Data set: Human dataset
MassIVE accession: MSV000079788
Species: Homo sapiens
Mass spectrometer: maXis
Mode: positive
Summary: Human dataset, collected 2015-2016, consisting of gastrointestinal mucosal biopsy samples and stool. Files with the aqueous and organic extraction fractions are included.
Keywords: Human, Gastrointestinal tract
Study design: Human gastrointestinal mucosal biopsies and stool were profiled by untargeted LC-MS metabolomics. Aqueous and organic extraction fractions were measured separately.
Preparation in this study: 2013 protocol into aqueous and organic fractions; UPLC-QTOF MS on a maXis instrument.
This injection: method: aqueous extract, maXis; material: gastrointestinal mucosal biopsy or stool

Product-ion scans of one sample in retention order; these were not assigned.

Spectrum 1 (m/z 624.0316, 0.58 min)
strong (>30%): 622.028
medium (5-30%): 540.004
weak (<5%): 393.969 455.985 475.992 477.987 558.015

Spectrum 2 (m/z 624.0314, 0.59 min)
strong (>30%): 622.029
medium (5-30%): 540.004
weak (<5%): 393.969 413.975 455.985 475.993 477.987 558.015 624.030

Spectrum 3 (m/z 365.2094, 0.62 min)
strong (>30%): 129.101 141.102 147.113 157.096 167.081 169.096 185.090 185.164 256.129 262.140 284.119 333.174
medium (5-30%): 120.082 130.085 186.168 209.091 226.117 244.128

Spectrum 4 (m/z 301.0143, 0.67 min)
strong (>30%): 185.081 186.089 221.058
medium (5-30%): 107.059 108.068 159.078 169.062 187.090 204.030 206.027 219.043 222.062 223.056
weak (<5%): 109.071 129.102 146.074 168.057 170.069

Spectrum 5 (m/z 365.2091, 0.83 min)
strong (>30%): 130.085 141.100 147.113 157.096 169.095 185.092 185.164 226.117 262.137 284.121 333.173
medium (5-30%): 110.071 129.103 139.084 167.079 186.165 256.127 263.142

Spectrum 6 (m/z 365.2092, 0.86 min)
strong (>30%): 129.102 141.102 147.112 157.096 169.096 185.090 185.164 262.138 284.122 333.173
medium (5-30%): 110.073 130.086 167.083 209.090 213.158 226.117 256.126 263.145

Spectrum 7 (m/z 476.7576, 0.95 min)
strong (>30%): 110.069 249.156
medium (5-30%): 129.102 147.115 158.113 164.113 166.058 185.132 188.813 191.131 196.074 199.181 203.102 220.107 237.139 250.162 251.152 310.088

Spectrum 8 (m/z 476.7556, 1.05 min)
strong (>30%): 249.156
medium (5-30%): 110.069 130.049 136.059 153.994 187.069 209.142 223.150 237.133 249.978 250.119 250.160 270.120 288.118 351.126 352.195 450.252 456.262

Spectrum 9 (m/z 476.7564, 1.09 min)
strong (>30%): 249.156
medium (5-30%): 72.997 98.067 130.113 166.059 206.119 209.139 223.156 225.134 237.132 250.156 259.092 276.153 328.157 361.754 381.164 427.222 427.737

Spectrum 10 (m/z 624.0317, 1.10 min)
strong (>30%): 622.029
medium (5-30%): 540.004
weak (<5%): 393.969 413.976 455.986 475.992 477.987 558.015 624.031

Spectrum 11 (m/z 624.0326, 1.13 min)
strong (>30%): 622.029
medium (5-30%): 540.005
weak (<5%): 331.952 393.968 455.985 475.991 477.987 558.015

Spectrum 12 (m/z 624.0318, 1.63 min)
strong (>30%): 622.029
medium (5-30%): 477.988 540.004
weak (<5%): 393.968 455.985 475.992 558.014 624.032

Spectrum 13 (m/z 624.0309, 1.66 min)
strong (>30%): 622.029
medium (5-30%): 540.004
weak (<5%): 393.968 413.974 455.985 475.991 477.988 558.014 624.031

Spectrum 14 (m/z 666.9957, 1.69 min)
strong (>30%): 622.027
medium (5-30%): 540.008 622.198 623.034 624.026
weak (<5%): 119.051 135.038 136.068 152.055 227.079 281.906 297.886 312.993 393.979 395.955 405.049 417.143 622.130

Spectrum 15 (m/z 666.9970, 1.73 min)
strong (>30%): 622.029
medium (5-30%): 477.984 540.002 558.013 602.027 623.030
weak (<5%): 113.052 136.089 152.051 270.186 294.973 307.116 363.003 394.011 398.014 503.053 571.490 623.978

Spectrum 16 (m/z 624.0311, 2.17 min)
strong (>30%): 622.029
medium (5-30%): 540.004
weak (<5%): 393.970 415.971 455.986 475.992 477.988 558.015

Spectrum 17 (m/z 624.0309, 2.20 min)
strong (>30%): 622.029
medium (5-30%): 540.004
weak (<5%): 393.969 413.975 455.985 475.991 477.987 558.015 624.032

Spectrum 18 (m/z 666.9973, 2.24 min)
strong (>30%): 622.027
medium (5-30%): 136.059 139.186 282.998 540.002 602.025 621.871 623.029 624.040
weak (<5%): 153.100 160.059 186.971 332.960 356.023 449.209 449.917 489.952 622.147

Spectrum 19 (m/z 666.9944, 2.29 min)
strong (>30%): 622.026
medium (5-30%): 175.122 540.001 602.023 623.029 624.042
weak (<5%): 125.988 152.053 359.957 455.979 492.736 534.286 540.077 567.780 616.784 617.041 622.095 664.138

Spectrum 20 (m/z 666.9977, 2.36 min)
strong (>30%): 622.026
medium (5-30%): 141.063 156.075 228.129 245.931 258.126 268.167 286.066 437.245 440.113 477.993 494.092 511.465 540.002 558.014 602.017 602.307 623.024

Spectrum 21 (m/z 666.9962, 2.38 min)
strong (>30%): 622.029 623.026
medium (5-30%): 152.062 249.098 256.090 358.434 393.960 418.013 444.733 455.989 456.990 457.976 465.326 477.990 533.969 540.005 597.098 602.011

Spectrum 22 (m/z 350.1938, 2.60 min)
strong (>30%): 110.071 127.090 129.065 129.104 136.063 139.081 164.117 181.112 183.153 192.077 193.051 209.133 210.151 213.085 245.135 272.132 296.166 350.191

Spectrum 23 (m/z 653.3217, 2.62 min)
strong (>30%): 653.320
medium (5-30%): 120.079 136.060 145.060 175.115 199.102 259.107 259.142 277.110 316.157 324.162 342.180 353.178 360.176 378.175 445.225 448.173 610.284

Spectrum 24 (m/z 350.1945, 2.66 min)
strong (>30%): 110.071 129.065 129.100 143.115 147.112 164.118 166.058 181.107 183.147 191.104 199.106 201.118 209.102 210.107 227.110 272.135 296.172
medium (5-30%): 173.124

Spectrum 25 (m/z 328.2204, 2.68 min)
strong (>30%): 120.081 229.154
medium (5-30%): 113.098 129.101 130.099 139.052 142.123 158.097 175.114 187.153 197.108 213.092 215.142 223.149 229.085 239.158 252.123 275.977

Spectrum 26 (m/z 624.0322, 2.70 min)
strong (>30%): 622.029
medium (5-30%): 540.004
weak (<5%): 393.969 455.986 475.992 477.987 558.015 624.029

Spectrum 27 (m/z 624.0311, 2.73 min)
strong (>30%): 622.029
medium (5-30%): 477.987 540.004
weak (<5%): 393.969 455.986 475.991 558.015 624.032

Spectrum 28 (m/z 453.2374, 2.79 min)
strong (>30%): 110.071 129.101 136.075 147.111 155.114 170.046 187.071 195.083 226.118 235.115
medium (5-30%): 111.072 139.085 141.099 175.119 180.076 181.096 201.123 346.671

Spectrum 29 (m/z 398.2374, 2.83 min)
strong (>30%): 115.959 129.102 133.969 136.074
medium (5-30%): 110.071 120.079 136.946 147.112 159.076 169.098 175.119 183.145 199.109 212.920 218.149 229.921 331.957 384.191

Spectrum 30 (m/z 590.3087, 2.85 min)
strong (>30%): 129.101 140.070 187.143 213.122 244.165 250.119 278.113
medium (5-30%): 136.074 147.113 183.146 185.094 203.099 216.141 226.112 313.181 359.154 373.201 588.786
